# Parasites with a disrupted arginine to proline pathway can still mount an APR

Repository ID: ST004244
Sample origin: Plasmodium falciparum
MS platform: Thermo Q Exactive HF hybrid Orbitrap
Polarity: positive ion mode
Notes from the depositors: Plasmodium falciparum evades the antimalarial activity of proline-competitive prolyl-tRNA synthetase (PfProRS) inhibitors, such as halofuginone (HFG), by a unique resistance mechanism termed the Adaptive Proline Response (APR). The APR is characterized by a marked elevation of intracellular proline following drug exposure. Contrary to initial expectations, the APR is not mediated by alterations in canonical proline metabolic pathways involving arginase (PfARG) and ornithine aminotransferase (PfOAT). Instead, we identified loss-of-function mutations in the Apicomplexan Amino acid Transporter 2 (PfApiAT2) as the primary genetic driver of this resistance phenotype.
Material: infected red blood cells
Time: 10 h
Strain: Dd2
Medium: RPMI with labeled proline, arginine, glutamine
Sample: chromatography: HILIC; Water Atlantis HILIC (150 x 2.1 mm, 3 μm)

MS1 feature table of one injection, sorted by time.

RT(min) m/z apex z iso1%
2.05 192.138 1.1e6 1 13
2.05 227.127 3.9e5 - -
2.06 310.060 3.6e6 1 6
2.06 501.988 8.9e5 - -
2.06 338.092 5.8e5 - -
2.06 283.049 5.4e5 - -
2.06 266.000 5.4e5 - -
2.06 364.341 5.1e5 1 26
2.06 282.029 4.8e5 - -
2.06 237.992 1.2e6 - -
2.06 223.976 8.1e5 - -
2.06 266.006 2.5e6 - -
2.06 284.294 1.3e6 1 21
2.06 390.312 3.8e5 1 22
2.07 446.216 3.6e6 1 25
2.07 429.190 3.4e6 1 25
2.07 354.336 1.5e6 1 25
2.07 350.325 1.1e6 1 25
2.07 256.117 7.3e5 1 14
2.07 333.299 7.2e5 1 21
2.07 474.248 6.7e5 1 25
2.07 144.982 6.4e5 - -
2.07 280.263 5.4e5 1 23
2.07 224.091 4.9e5 - -
2.08 717.612 1.2e6 1 44
2.08 249.205 1.1e6 1 15
2.08 171.138 8.1e5 - -
2.08 294.227 6.7e5 1 12
2.08 225.196 4.5e5 - -
2.08 336.310 2.8e6 1 19
2.08 319.283 2.2e6 1 19
2.08 462.211 1.5e6 1 27
2.08 445.185 1.4e6 1 26
2.08 228.232 7.8e5 1 13
2.08 277.200 7.2e5 1 16
2.08 256.263 6.2e5 - -
2.08 118.086 4.3e5 - -
2.10 291.252 1.4e6 1 16
2.10 308.279 1.3e6 1 16
2.10 169.086 5.3e5 - -
2.10 225.148 4.5e5 - -
2.10 305.268 4.3e5 - -
2.10 322.294 4.2e5 - -
2.10 75.737 4.1e5 - -
2.10 123.081 1.5e6 - -
2.10 97.065 7.7e5 - -
2.10 195.087 1.2e6 - -
2.10 394.352 5.6e5 1 19
2.10 366.299 4.4e5 - -
2.10 277.237 4.3e5 - -
2.10 235.190 4.3e5 - -
2.11 315.133 2.4e6 1 18
2.11 448.232 2.2e6 1 28
2.11 279.093 2.0e6 1 21
2.11 431.205 1.9e6 1 25
2.11 336.325 1.8e6 1 23
2.11 183.078 1.5e6 - -
2.11 297.132 1.5e6 1 15
2.11 172.169 9.2e5 - -
2.11 101.060 7.7e5 - -
2.11 193.159 7.3e5 - -
2.11 109.101 6.8e5 - -
2.11 282.278 6.6e5 1 21
2.11 293.195 6.5e5 - -
2.11 256.227 5.9e5 - -
2.11 235.154 5.7e5 - -
2.11 368.263 5.6e5 - -
2.11 298.273 5.6e5 1 25
2.11 107.070 5.6e5 - -
2.11 324.289 5.5e5 - -
2.11 141.091 5.4e5 - -
2.11 438.378 5.0e5 - -
2.11 306.242 4.9e5 - -
2.11 345.144 4.6e5 - -
2.11 377.170 4.6e5 - -
2.11 153.077 4.5e5 - -
2.11 380.336 4.3e5 - -
2.11 375.154 4.2e5 - -
2.11 163.133 3.7e6 1 8
2.11 326.304 3.2e6 1 22
2.11 214.180 3.1e6 1 12
2.11 255.112 2.6e6 - -
2.11 301.117 2.4e6 1 17
2.11 181.026 1.6e6 - -
2.11 333.144 1.4e6 1 18
2.11 183.101 8.7e5 - -
2.11 212.164 6.8e5 - -
2.11 95.085 6.6e5 - -
2.11 115.075 6.4e5 - -
2.11 200.164 6.4e5 - -
2.11 155.106 6.2e5 - -
2.11 599.503 6.1e5 1 47
2.11 361.138 5.9e5 1 24
2.11 153.091 4.9e5 - -
2.11 121.101 4.7e5 - -
2.11 348.289 4.2e5 1 30
2.11 89.060 3.8e5 - -
2.12 603.534 2.1e6 1 38
2.12 601.518 1.5e6 1 39
2.12 577.518 1.0e6 1 42
2.12 575.502 7.7e5 1 41
2.12 211.169 7.1e5 - -
2.12 377.044 5.4e5 - -
2.12 133.065 4.8e5 - -
2.12 171.149 1.1e6 1 12
2.12 217.107 4.5e5 - -
2.13 149.931 1.7e6 - -
2.13 147.931 1.6e6 - -
2.13 188.957 1.5e6 - -
2.13 190.957 1.4e6 - -
2.13 207.159 1.2e6 - -
2.13 172.133 1.2e6 - -
2.13 313.273 1.1e6 1 20
2.13 242.211 8.1e5 1 17
2.13 211.133 7.5e5 1 15
2.13 167.106 6.2e5 - -
2.13 170.117 5.6e5 - -
2.13 216.195 3.9e5 - -
2.13 339.288 8.4e5 1 21
2.13 638.570 4.3e5 1 54
2.14 158.027 2.1e6 - -
2.14 369.351 5.9e5 - -
2.15 728.168 8.3e5 1 36
2.15 118.065 9.6e5 1 9
2.16 158.027 2.3e6 1 6
2.16 141.000 8.2e5 1 6
2.18 187.225 1.0e6 - -
2.18 171.149 9.7e5 - -
2.18 179.040 4.9e5 - -
2.19 100.075 3.1e6 - -
2.19 338.049 1.4e6 - -
2.19 340.046 1.1e6 - -
2.19 711.068 7.1e5 1 9
2.19 715.062 6.4e5 1 9
2.19 448.050 5.5e5 - -
2.19 177.043 5.2e5 - -
2.19 499.056 4.2e5 - -
2.20 196.169 3.1e6 - -
2.20 446.053 9.0e5 - -
2.20 444.056 8.3e5 - -
2.20 336.052 7.0e5 - -
2.20 342.043 5.0e5 - -
2.20 285.046 4.4e5 - -
2.21 100.075 3.1e6 - -
2.23 158.027 1.2e6 - -
2.24 100.075 3.2e6 - -
2.26 187.225 6.0e5 - -
2.28 100.075 3.1e6 - -
2.29 158.027 1.2e6 - -
2.29 216.085 7.6e5 - -
2.31 250.987 3.0e6 - -
2.36 100.075 3.4e6 - -
2.38 701.617 3.9e5 1 43
2.38 158.027 1.1e6 - -
2.40 171.149 5.9e5 - -
2.41 158.027 1.1e6 - -
2.42 100.075 3.5e6 - -
2.43 195.088 9.8e5 - -
2.45 171.149 5.6e5 - -
2.46 250.987 3.3e6 - -
2.46 195.087 1.2e6 - -
2.47 199.189 7.1e5 1 7
2.48 158.027 1.1e6 - -
2.49 153.077 5.8e5 - -
2.51 195.087 1.9e6 1 9
2.51 197.173 5.0e5 - -
2.53 301.117 1.3e6 1 19
2.53 315.133 1.1e6 1 19
2.53 199.180 1.0e6 1 12
2.53 333.144 8.0e5 1 18
2.53 328.320 1.5e6 1 22
2.53 326.304 1.1e6 1 26
2.53 681.648 8.3e5 1 55
2.53 211.169 7.5e5 1 13
2.53 193.159 7.3e5 1 12
2.53 172.169 4.9e5 1 12
2.53 175.148 4.0e5 1 18
2.53 300.289 3.2e6 1 18
2.53 74.096 6.5e5 1 6
2.54 131.107 4.2e5 - -
2.54 226.180 3.4e6 1 14
2.54 207.159 3.2e6 1 11
2.54 100.076 3.1e6 - -
2.54 244.190 2.9e6 1 13
2.54 224.185 4.5e5 1 11
2.55 200.164 1.0e6 1 9
2.55 125.090 1.4e6 - -
2.56 102.128 1.6e6 1 7
2.56 212.164 6.2e5 1 14
2.56 279.093 9.6e5 1 19
2.57 201.232 4.5e5 - -
2.57 200.164 4.2e5 - -
2.58 172.133 5.6e5 - -
2.60 158.027 1.3e6 - -
2.62 102.091 6.3e5 - -
2.63 125.090 1.3e6 - -
2.63 158.027 1.0e6 - -
2.63 109.101 4.5e5 - -
2.65 158.027 1.1e6 - -
2.66 172.133 2.7e6 1 9
2.66 250.987 2.7e6 - -
2.66 155.106 6.7e5 1 10
2.66 109.101 5.6e5 - -
2.67 100.076 3.1e6 - -
2.67 216.085 7.8e5 - -
2.67 141.000 4.8e5 - -
2.68 100.075 3.5e6 - -
2.68 197.173 5.0e5 - -
2.68 250.987 2.8e6 - -
2.68 361.138 6.6e5 - -
2.69 100.076 3.3e6 - -
2.70 199.188 6.9e5 - -
2.72 170.117 6.1e5 - -
2.75 170.117 7.4e5 - -
2.76 158.027 1.1e6 - -
2.77 74.096 5.2e5 - -
2.77 100.075 3.2e6 - -
2.77 672.179 1.1e6 - -
2.77 653.155 7.5e5 - -
2.77 216.195 5.7e5 - -
2.78 195.087 1.2e6 - -
2.78 667.183 5.9e5 1 39
2.79 196.169 3.7e6 - -
2.79 670.182 3.6e6 - -
2.79 671.175 2.7e6 - -
2.79 652.152 1.9e6 - -
2.79 170.117 9.5e5 1 9
2.79 614.180 8.7e5 - -
2.79 651.144 7.6e5 - -
2.79 697.209 7.6e5 - -
2.79 251.185 6.9e5 - -
2.79 654.148 5.2e5 - -
2.79 74.096 5.7e5 1 5
2.80 158.027 1.2e6 - -
2.81 216.085 7.9e5 - -
2.81 195.088 1.1e6 - -
2.81 118.065 5.6e5 - -
2.82 196.169 3.6e6 - -
2.82 674.133 4.4e5 - -
2.84 193.143 7.5e5 - -
2.84 171.149 5.4e5 - -
2.84 100.075 3.6e6 - -
2.84 195.087 1.1e6 - -
2.84 118.065 5.8e5 - -
2.85 197.173 4.7e5 - -
2.86 179.128 4.5e5 - -
2.86 102.128 9.8e5 - -
2.86 163.133 6.6e5 - -
2.86 74.096 5.2e5 - -
2.87 193.143 9.7e5 - -
2.88 158.027 1.2e6 - -
2.88 120.044 3.9e5 - -
2.89 100.076 3.2e6 - -
2.89 118.065 5.3e5 - -
2.89 125.090 1.4e6 - -
2.90 195.088 1.0e6 - -
2.90 163.133 6.8e5 - -
2.90 197.173 4.5e5 - -
2.90 113.034 4.2e5 - -
2.91 125.090 1.4e6 - -
2.92 113.034 4.7e5 - -
2.92 158.027 1.1e6 - -
2.92 141.000 4.6e5 - -
2.93 100.076 3.3e6 - -
2.93 250.987 3.0e6 - -
2.93 309.226 1.1e6 - -
2.93 74.096 4.5e5 - -
2.94 193.143 8.9e5 - -
2.94 197.173 4.4e5 - -
2.95 158.027 1.3e6 - -
2.96 356.066 2.2e6 - -
2.96 195.088 1.1e6 - -
2.96 113.034 4.9e5 - -
2.97 100.075 3.7e6 - -
2.97 196.169 3.6e6 - -
2.97 163.133 6.9e5 - -
2.98 118.065 6.1e5 - -
2.98 357.058 4.7e5 - -
2.98 195.088 1.1e6 - -
2.98 197.173 5.3e5 - -
2.98 74.096 5.2e5 1 7
2.99 100.075 3.5e6 - -
3.00 197.173 4.8e5 - -
3.01 250.987 3.5e6 - -
3.01 265.003 1.2e6 - -
3.03 125.090 1.7e6 - -
3.03 195.087 1.2e6 - -
3.03 102.128 7.8e5 - -
3.03 163.133 6.4e5 - -
3.04 127.050 6.4e5 - -
3.05 74.060 8.1e5 - -
3.07 250.987 3.4e6 - -
3.07 127.050 7.1e5 - -
3.07 113.034 4.7e5 - -
3.08 100.075 3.2e6 - -
3.08 74.060 7.8e5 - -
3.08 102.128 7.6e5 - -
3.09 195.087 1.2e6 - -
3.09 192.051 9.8e5 - -
3.09 74.096 4.2e5 - -
3.10 158.027 1.1e6 - -
3.10 120.044 2.0e6 - -
3.10 216.085 6.9e5 - -
3.11 100.075 3.4e6 - -
3.11 113.034 7.6e5 - -
3.12 100.075 3.4e6 - -
3.12 102.128 8.3e5 - -
3.12 268.100 6.7e5 1 5
3.12 74.096 4.4e5 - -
3.13 158.027 1.1e6 - -
3.13 165.112 7.2e5 - -
3.13 141.000 4.5e5 - -
3.13 120.044 2.1e6 - -
3.14 192.051 1.5e6 - -
3.14 196.169 3.7e6 1 14
3.15 100.075 3.5e6 - -
3.15 216.085 6.8e5 - -
3.15 113.034 1.1e6 1 5
3.15 338.049 7.0e5 - -
3.15 630.191 5.7e5 - -
3.15 194.154 4.4e5 - -
3.16 340.046 5.1e5 - -
3.16 446.053 4.1e5 - -
3.16 347.123 5.1e5 - -
3.17 158.027 1.4e6 - -
3.17 216.085 8.1e5 - -
3.17 118.065 5.6e5 - -
3.18 120.044 1.1e6 - -
3.19 195.087 9.9e5 - -
3.19 118.065 5.7e5 - -
3.20 697.209 6.8e5 - -
3.20 674.133 5.8e5 1 40
3.20 74.352 4.8e5 - -
3.20 74.096 3.9e5 1 7
3.21 163.133 6.3e5 - -
3.21 195.087 9.2e5 - -
3.24 74.352 1.3e6 - -
3.24 74.463 4.6e5 - -
3.25 158.027 1.2e6 - -
3.26 102.128 4.8e5 - -
3.27 186.221 3.2e6 - -
3.30 74.352 1.3e6 - -
3.30 216.085 8.2e5 - -
3.31 158.027 1.4e6 - -
3.33 74.352 1.3e6 - -
3.33 118.065 5.6e5 - -
3.33 100.075 3.2e6 - -
3.33 619.184 7.3e5 - -
3.33 616.151 4.3e5 1 31
3.33 669.152 4.1e5 - -
3.34 186.221 3.2e6 - -
3.34 74.352 1.3e6 - -
3.35 158.027 1.3e6 - -
3.35 653.141 1.1e6 - -
3.35 141.000 5.1e5 - -
3.36 667.183 2.9e6 1 41
3.36 74.352 1.4e6 - -
3.36 667.139 8.6e5 1 62
3.36 632.170 6.9e5 1 44
3.36 650.156 6.2e5 - -
3.36 657.202 5.9e5 1 41
3.36 154.042 5.6e5 - -
3.36 74.463 5.2e5 - -
3.36 74.574 4.4e5 - -
3.36 167.293 4.2e5 2 24
3.36 154.044 3.9e5 - -
3.36 118.065 6.1e5 - -
3.39 199.188 6.4e5 - -
3.39 186.221 3.1e6 - -
3.40 118.065 5.2e5 - -
3.40 125.090 1.4e6 - -
3.41 74.464 4.2e5 - -
3.44 158.027 1.4e6 - -
3.44 216.085 8.6e5 - -
3.44 118.065 5.5e5 - -
3.45 195.087 7.0e5 - -
3.46 102.128 4.2e5 - -
3.46 141.000 5.0e5 - -
3.49 102.128 5.2e5 - -
3.50 114.091 5.3e5 - -
3.51 125.090 1.0e6 1 3
3.51 100.075 3.0e6 - -
3.52 74.352 6.4e5 - -
3.52 187.225 6.4e5 - -
3.52 118.065 6.0e5 - -
3.53 114.091 2.5e6 - -
3.53 158.027 1.3e6 - -
3.53 216.085 7.7e5 - -
3.53 666.132 6.0e5 - -
3.55 195.087 9.2e5 - -
3.56 158.027 1.1e6 - -
3.57 196.169 3.1e6 - -
3.57 195.088 8.7e5 - -
3.57 74.352 6.1e5 - -
3.57 125.091 5.7e5 - -
3.57 74.463 3.8e5 - -
3.57 102.128 5.4e5 - -
3.58 674.133 5.5e5 1 45
3.60 102.128 5.3e5 - -
3.61 196.169 3.2e6 - -
